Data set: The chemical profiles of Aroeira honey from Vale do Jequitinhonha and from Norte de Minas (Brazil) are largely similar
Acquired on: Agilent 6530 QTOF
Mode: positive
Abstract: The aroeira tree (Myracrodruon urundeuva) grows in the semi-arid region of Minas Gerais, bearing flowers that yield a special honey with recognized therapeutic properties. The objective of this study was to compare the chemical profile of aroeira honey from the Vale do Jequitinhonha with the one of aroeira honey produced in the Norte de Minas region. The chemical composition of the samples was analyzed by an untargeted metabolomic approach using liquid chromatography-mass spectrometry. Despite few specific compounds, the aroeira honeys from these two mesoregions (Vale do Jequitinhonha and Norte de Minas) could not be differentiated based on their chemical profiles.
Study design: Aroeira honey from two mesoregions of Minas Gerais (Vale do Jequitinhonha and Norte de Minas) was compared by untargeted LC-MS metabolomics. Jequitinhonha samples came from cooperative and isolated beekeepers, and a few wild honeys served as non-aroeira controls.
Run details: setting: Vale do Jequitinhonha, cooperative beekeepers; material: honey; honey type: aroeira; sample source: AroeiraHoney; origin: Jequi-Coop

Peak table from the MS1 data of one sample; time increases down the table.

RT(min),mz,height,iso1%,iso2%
3.23,109.102,1.1e3,-,-
3.23,415.075,1.0e3,-,-
3.24,140.961,2.1e3,-,-
3.24,162.077,2.0e3,-,-
3.24,185.043,1.6e3,-,-
3.24,252.957,1.5e3,-,-
3.24,205.064,1.3e3,-,-
3.24,241.028,1.0e3,-,-
3.25,146.083,1.7e3,-,-
3.26,249.046,1.3e3,-,-
3.26,185.040,1.2e3,-,-
3.26,303.145,1.1e3,-,-
3.27,142.992,1.6e3,-,-
3.27,331.098,1.6e3,-,-
3.27,414.273,1.6e3,-,-
3.27,246.136,9.9e2,-,-
3.28,100.954,1.2e3,-,-
3.28,102.944,1.1e3,-,-
3.28,363.090,1.0e3,-,-
3.28,128.985,1.0e3,-,-
3.29,279.163,1.1e3,-,-
3.30,280.103,1.1e3,-,-
3.32,259.080,3.2e3,-,-
3.32,261.095,3.1e3,-,-
3.32,122.967,1.6e3,-,-
3.32,345.058,1.5e3,-,-
3.32,167.034,9.4e2,-,-
3.32,244.942,1.7e3,-,-
3.34,464.374,3.2e3,-,-
3.34,217.069,1.8e3,-,-
3.34,144.982,1.3e3,-,-
3.34,142.906,1.1e3,-,-
3.35,159.026,9.7e2,-,-
3.36,424.181,2.9e3,22,-
3.36,216.977,1.3e3,-,-
3.37,312.113,2.9e3,-,-
3.37,130.086,2.3e3,-,-
3.37,162.075,1.7e3,-,-
3.37,109.944,1.3e3,-,-
3.37,350.182,1.2e3,-,-
3.37,137.964,1.2e3,-,-
3.37,156.102,1.2e3,-,-
3.37,126.057,1.2e3,-,-
3.37,114.092,1.2e3,-,-
3.37,140.108,1.1e3,-,-
3.37,506.187,1.0e3,-,-
3.38,292.149,4.0e3,-,-
3.38,344.135,3.9e3,-,-
3.38,491.137,3.5e3,-,-
3.38,342.155,3.3e3,26,-
3.38,380.192,3.2e3,-,-
3.38,437.128,3.0e3,-,-
3.38,360.165,2.8e3,-,-
3.38,333.116,2.7e3,-,-
3.38,405.128,2.5e3,-,-
3.38,274.131,2.4e3,-,-
3.38,144.066,1.9e3,-,-
3.38,116.107,1.7e3,-,-
3.38,349.109,1.6e3,-,-
3.38,378.177,1.6e3,-,-
3.38,689.213,1.5e3,-,-
3.38,374.181,1.5e3,-,-
3.38,436.190,1.5e3,-,-
3.38,290.160,1.4e3,-,-
3.38,107.050,1.2e3,-,-
3.38,146.116,1.2e3,-,-
3.38,150.060,1.2e3,-,-
3.38,396.141,1.2e3,-,-
3.38,258.133,1.2e3,-,-
3.38,451.145,1.1e3,-,-
3.38,182.117,9.9e2,-,-
3.38,382.145,9.7e2,-,-
3.38,232.134,4.2e3,-,-
3.38,331.100,3.4e3,-,-
3.38,114.056,3.0e3,-,-
3.38,509.148,3.0e3,-,-
3.38,296.076,2.7e3,-,-
3.38,142.051,2.4e3,-,-
3.38,476.138,2.4e3,-,-
3.38,363.090,2.4e3,-,-
3.38,465.126,1.8e3,-,-
3.38,330.055,1.8e3,33,-
3.38,256.153,1.4e3,-,-
3.38,436.144,1.4e3,-,-
3.38,379.129,1.2e3,-,-
3.38,336.068,1.2e3,-,-
3.38,141.003,1.0e3,-,-
3.38,274.166,1.0e3,-,-
3.39,361.113,2.6e3,-,-
3.39,128.107,1.8e3,-,-
3.39,210.079,1.3e3,-,-
3.39,152.070,1.3e3,-,-
3.39,315.155,1.3e3,-,-
3.39,123.044,9.9e2,-,-
3.40,158.155,2.4e3,-,-
3.40,102.128,1.5e3,-,-
3.40,219.020,1.2e3,-,-
3.40,231.084,1.2e3,-,-
3.40,435.054,1.1e3,-,-
3.40,159.021,1.0e3,-,-
3.41,345.063,1.9e3,-,-
3.41,109.945,1.8e3,-,-
3.41,100.957,1.4e3,-,-
3.41,297.239,1.3e3,-,-
3.41,241.023,1.0e3,-,-
3.43,435.060,1.2e3,-,-
3.44,441.299,1.4e3,-,-
3.44,193.930,1.0e3,-,-
3.45,122.964,1.8e3,-,-
3.45,134.061,1.6e3,-,-
3.45,141.004,1.3e3,-,-
3.45,124.992,9.8e2,-,-
3.45,136.061,9.6e2,-,-
3.46,116.071,3.9e3,-,-
3.47,174.991,1.8e3,-,-
3.47,127.072,1.2e3,-,-
3.47,252.959,1.1e3,-,-
3.48,133.927,1.5e3,-,-
3.48,309.124,1.2e3,-,-
3.49,245.069,1.3e3,-,-
3.49,125.024,1.1e3,-,-
3.50,125.928,1.1e3,-,-
3.50,196.952,9.6e2,-,-
3.51,110.070,1.8e3,-,-
3.51,347.098,1.2e3,-,-
3.51,141.959,1.1e3,-,-
3.52,146.082,1.3e3,-,-
3.52,174.988,1.2e3,-,-
3.52,255.269,9.8e2,-,-
3.52,142.908,9.5e2,-,-
3.53,315.159,9.6e2,-,-
3.54,393.298,2.2e3,-,-
3.54,122.965,1.4e3,-,-
3.55,149.060,1.3e3,-,-
3.56,124.990,9.4e2,-,-
3.58,382.148,1.2e3,-,-
3.58,167.034,1.2e3,-,-
3.59,204.059,1.6e3,-,-
3.59,146.079,1.3e3,-,-
3.59,419.313,9.6e2,-,-
3.59,234.152,1.1e3,-,-
3.60,414.270,1.7e3,-,-
3.60,142.906,1.2e3,-,-
3.60,102.945,9.7e2,-,-
3.60,219.017,9.7e2,-,-
3.62,252.956,1.1e3,-,-
3.62,110.067,1.1e3,-,-
3.63,237.151,1.5e3,-,-
3.63,254.995,1.1e3,-,-
3.63,141.002,1.1e3,-,-
3.63,185.043,9.7e2,-,-
3.64,149.056,1.5e3,-,-
3.64,126.967,1.1e3,-,-
3.64,129.103,9.7e2,-,-
3.66,383.146,9.9e2,-,-
3.67,140.957,2.2e3,-,-
3.67,254.999,1.4e3,-,-
3.67,223.065,1.1e3,-,-
3.68,219.048,1.4e3,-,-
3.68,226.074,1.3e3,-,-
3.68,274.091,1.3e3,-,-
3.68,303.069,1.2e3,-,-
3.68,106.972,1.1e3,-,-
3.69,238.072,2.1e3,26,-
3.69,138.052,1.3e3,-,-
3.69,329.173,1.2e3,-,-
3.69,174.968,1.2e3,-,-
3.70,207.032,9.7e2,-,-
3.70,252.957,9.6e2,-,-
3.70,186.969,9.5e2,-,-
3.70,130.051,3.5e3,-,-
3.71,353.302,1.5e3,-,-
3.71,125.023,1.2e3,-,-
3.72,137.047,3.4e3,-,-
3.72,256.082,1.2e3,-,-
3.73,105.033,1.2e3,-,-
3.73,254.994,1.1e3,-,-
3.73,216.123,1.1e3,-,-
3.75,127.073,1.1e3,-,-
3.76,144.982,1.1e3,-,-
3.76,315.158,1.1e3,-,-
3.76,169.011,9.5e2,-,-
3.77,145.009,1.2e3,-,-
3.78,123.046,9.6e2,-,-
3.81,116.071,2.3e3,-,-
3.83,391.285,2.5e3,-,-
3.83,166.959,1.7e3,-,-
3.83,167.035,1.2e3,-,-
3.84,152.982,1.4e3,-,-
3.85,114.066,1.2e3,-,-
3.85,441.803,1.1e3,-,-
3.85,137.963,1.0e3,-,-
3.85,381.096,9.5e2,-,-
3.86,140.959,1.8e3,-,-
3.86,149.058,1.4e3,-,-
3.86,113.000,9.9e2,-,-
3.87,339.128,3.2e3,-,-
3.87,113.034,2.1e3,-,-
3.87,110.071,1.8e3,-,-
3.87,157.007,1.6e3,-,-
3.88,122.053,1.3e3,-,-
3.88,152.069,1.0e3,-,-
3.89,275.110,1.7e3,-,-
3.91,122.967,1.7e3,-,-
3.91,303.070,1.6e3,-,-
3.91,122.057,1.0e3,-,-
3.92,166.961,1.7e3,-,-
3.93,130.050,2.9e3,-,-
3.93,297.241,1.2e3,-,-
3.93,102.944,1.1e3,-,-
3.96,265.025,2.0e3,-,-
3.96,441.298,1.2e3,-,-
3.96,126.949,1.2e3,-,-
3.96,275.114,9.9e2,-,-
3.97,340.132,1.1e3,-,-
3.97,127.073,9.7e2,-,-
3.97,149.061,1.5e3,-,-
3.98,137.046,3.9e3,-,-
4.01,122.964,1.5e3,-,-
4.01,219.047,1.0e3,-,-
4.03,138.055,1.2e3,-,-
4.03,124.896,1.0e3,-,-
4.03,142.947,9.5e2,-,-
4.03,136.063,9.7e2,-,-
4.04,140.957,2.3e3,-,-
4.06,145.049,9.6e2,-,-
4.07,174.992,1.3e3,-,-
4.07,115.932,1.1e3,-,-
4.08,303.070,1.3e3,-,-
4.09,145.007,1.0e3,-,-
4.09,193.932,1.0e3,-,-
4.10,158.996,9.8e2,-,-
4.11,301.195,1.0e3,-,-
4.12,122.966,1.8e3,-,-
4.12,175.921,1.1e3,-,-
4.12,167.034,1.0e3,-,-
4.13,170.994,1.2e3,-,-
4.14,407.115,1.3e3,-,-
4.14,255.268,1.1e3,-,-
4.14,185.042,9.6e2,-,-
4.14,254.993,9.5e2,-,-
4.15,279.160,1.8e3,-,-
4.16,140.985,1.0e3,-,-
4.17,126.950,1.1e3,-,-
4.18,250.088,9.8e2,-,-
4.19,219.049,1.2e3,-,-
4.19,276.145,1.5e3,-,-
4.21,110.068,1.6e3,-,-
4.21,180.978,9.8e2,-,-
4.22,275.110,1.4e3,-,-
4.22,382.147,1.0e3,-,-
4.22,114.949,9.7e2,-,-
4.24,156.981,2.4e3,-,-
4.24,365.108,1.6e3,-,-
4.24,134.893,2.0e3,-,-
4.25,244.943,1.8e3,-,-
4.25,255.270,9.9e2,-,-
4.26,122.968,1.9e3,-,-
4.26,140.957,1.8e3,-,-
4.26,157.007,1.5e3,-,-
4.28,137.064,2.2e3,-,-
4.28,269.107,2.1e3,-,-
4.28,137.964,1.4e3,-,-
4.28,122.054,1.3e3,-,-
4.30,138.964,2.8e3,-,-
4.30,120.954,2.5e3,-,-
4.30,419.316,1.1e3,-,-
4.34,193.929,1.6e3,-,-
4.34,236.151,1.3e3,-,-
4.34,234.145,1.1e3,-,-
4.35,246.089,9.8e2,-,-
4.35,110.010,1.3e3,-,-
4.37,122.964,1.8e3,-,-
4.37,117.935,9.9e2,-,-
4.38,122.096,2.4e3,-,-
4.38,109.945,2.0e3,-,-
4.39,121.029,3.0e3,-,-
4.39,175.920,1.5e3,-,-
4.39,255.271,1.1e3,-,-
4.39,273.184,9.8e2,-,-
4.39,156.930,9.6e2,-,-
4.40,167.033,1.3e3,-,-
4.40,124.964,1.0e3,-,-
4.40,441.296,1.1e3,-,-
4.40,179.071,1.0e3,-,-
4.41,122.057,1.0e3,-,-
4.42,315.156,1.1e3,-,-
4.43,128.951,2.9e3,-,-
4.43,104.009,1.3e3,-,-
4.44,441.800,1.2e3,-,-
4.44,141.959,1.2e3,-,-
4.44,204.056,1.1e3,-,-
4.45,141.003,1.1e3,-,-
4.46,353.304,1.0e3,-,-
4.46,219.049,1.4e3,-,-
4.46,122.054,1.2e3,-,-
4.46,127.070,1.1e3,-,-
4.47,140.956,1.9e3,-,-
4.47,166.959,1.8e3,-,-
4.47,180.974,9.9e2,-,-
4.48,152.903,2.3e3,-,-
4.48,216.122,1.0e3,-,-
4.48,193.930,1.0e3,-,-
4.49,441.300,1.1e3,-,-
4.49,126.056,1.0e3,-,-
4.49,124.042,1.0e3,-,-
4.50,344.136,3.2e3,-,-
4.50,279.162,1.5e3,-,-
4.50,106.973,9.6e2,-,-
4.51,125.927,1.1e3,-,-
4.52,107.070,1.1e3,-,-
4.53,141.002,1.3e3,-,-
4.53,248.148,1.0e3,-,-
4.53,105.034,9.9e2,-,-
4.53,419.313,9.8e2,-,-
4.53,134.944,9.5e2,-,-
4.55,265.026,1.2e3,-,-
4.55,102.944,1.2e3,-,-
4.55,142.947,1.0e3,-,-
4.55,144.102,9.5e2,-,-
4.56,122.966,1.7e3,-,-
4.57,109.944,2.1e3,-,-
4.57,382.147,1.3e3,-,-
4.58,100.933,2.1e3,-,-
4.58,243.942,9.5e2,-,-
4.60,140.958,2.0e3,-,-
4.61,230.142,1.5e3,-,-
4.62,277.147,2.3e3,-,-
4.63,198.933,1.4e3,-,-
4.64,144.104,1.1e3,-,-
4.65,122.056,9.8e2,-,-
4.65,140.985,9.6e2,-,-
4.67,122.965,1.6e3,-,-
4.68,116.931,1.5e3,-,-
4.68,393.295,1.1e3,-,-
4.68,124.042,9.8e2,-,-
4.69,234.151,1.4e3,-,-
4.69,167.033,1.1e3,-,-
4.69,255.269,1.1e3,-,-
4.70,282.137,1.2e3,-,-
4.73,365.105,1.4e3,-,-
4.73,102.945,1.1e3,-,-
4.73,445.797,9.7e2,-,-
4.73,236.151,1.5e3,-,-
4.73,122.055,1.3e3,-,-
4.74,328.130,1.9e3,-,-
4.74,114.066,1.1e3,-,-
4.74,309.121,1.1e3,-,-
4.75,265.023,1.8e3,-,-
4.75,170.995,1.3e3,-,-
4.76,923.012,3.8e3,14,-
4.76,161.061,1.8e3,-,-
4.76,329.174,1.6e3,-,-
4.77,315.158,1.6e3,-,-
4.77,167.034,1.4e3,-,-
4.78,297.242,1.8e3,-,-
4.79,100.957,1.7e3,-,-
4.79,140.959,1.5e3,-,-
4.79,278.151,1.1e3,-,-
4.79,346.140,1.1e3,-,-
4.80,140.955,1.7e3,-,-
4.80,109.944,1.4e3,-,-
4.80,219.047,1.1e3,-,-
4.84,280.119,2.5e3,-,-
4.84,248.151,1.9e3,-,-
4.84,259.070,1.1e3,-,-
4.84,295.160,1.8e3,-,-
4.86,237.087,4.1e3,-,-
4.86,308.113,3.8e3,-,-
4.86,170.997,1.4e3,-,-
4.86,216.121,9.8e2,-,-
4.87,236.148,1.3e3,-,-
4.87,124.044,1.0e3,-,-
4.87,127.074,9.5e2,-,-
4.88,346.135,1.1e3,-,-
4.88,194.083,9.5e2,-,-
4.89,100.933,1.8e3,-,-
4.89,194.117,1.2e3,-,-
4.89,128.050,1.8e3,-,-
4.89,234.147,1.6e3,-,-
4.89,148.076,1.0e3,-,-
4.90,140.959,1.8e3,-,-
4.90,148.041,1.4e3,-,-
4.91,149.061,1.4e3,-,-
4.91,265.028,1.1e3,-,-
4.91,134.941,1.0e3,-,-
4.91,342.154,9.5e2,-,-
4.92,298.128,1.8e3,-,-
4.92,245.078,1.0e3,-,-
4.93,300.145,2.1e3,-,-
4.93,122.970,1.4e3,-,-
4.93,316.140,1.0e3,-,-
4.93,114.065,9.9e2,-,-
4.94,144.102,1.7e3,-,-
4.94,316.997,1.1e3,-,-
4.94,132.103,3.6e3,-,-
4.94,282.134,2.3e3,-,-
4.94,193.931,1.6e3,-,-
4.94,309.119,1.3e3,-,-
4.94,216.125,9.9e2,-,-
